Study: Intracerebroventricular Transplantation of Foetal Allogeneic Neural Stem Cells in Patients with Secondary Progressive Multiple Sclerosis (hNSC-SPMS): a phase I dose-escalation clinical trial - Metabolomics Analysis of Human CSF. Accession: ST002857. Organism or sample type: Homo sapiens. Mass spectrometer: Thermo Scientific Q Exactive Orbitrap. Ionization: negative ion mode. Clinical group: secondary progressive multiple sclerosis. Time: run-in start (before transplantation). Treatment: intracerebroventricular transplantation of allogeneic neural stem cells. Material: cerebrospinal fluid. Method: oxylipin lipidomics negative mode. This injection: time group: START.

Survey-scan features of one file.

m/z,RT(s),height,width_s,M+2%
577.0859,2,2.2e4,7,-
305.8611,2,1.9e4,2,-
250.1561,3,2.0e4,9,-
258.9161,3,1.9e4,6,-
160.9753,4,1.9e4,2,-
155.0705,5,2.1e4,6,-
218.1045,5,2.0e4,5,-
447.0831,5,1.9e4,5,-
188.9325,5,2.4e4,4,-
162.9325,6,2.1e4,8,-
269.1512,6,2.0e4,6,-
232.1201,6,2.2e4,8,-
237.0992,7,2.0e4,5,-
181.0612,9,1.9e4,4,-
168.8891,9,1.9e4,7,-
228.9601,9,2.0e4,9,-
266.1514,10,2.1e4,3,-
207.1247,10,1.9e4,8,-
129.0182,10,2.3e4,6,-
217.8605,10,2.0e4,6,-
262.0146,11,2.1e4,3,-
267.0726,11,2.1e4,7,-
262.8585,11,2.1e4,9,-
237.1245,11,2.0e4,11,-
356.8312,11,1.9e4,5,-
129.0295,12,2.1e4,4,-
250.1199,12,2.3e4,16,-
196.0723,12,1.9e4,4,-
172.0972,12,1.9e4,3,-
104.0421,13,2.4e4,8,-
183.8973,13,2.4e4,5,-
141.0547,13,2.1e4,11,-
274.1314,13,1.9e4,3,-
223.1198,13,2.8e4,19,-
181.9179,13,2.1e4,4,-
584.1394,14,2.1e4,6,-
138.0744,14,2.0e4,6,-
239.1401,14,2.2e4,10,-
246.9421,14,2.2e4,11,-
660.0007,14,2.1e4,9,-
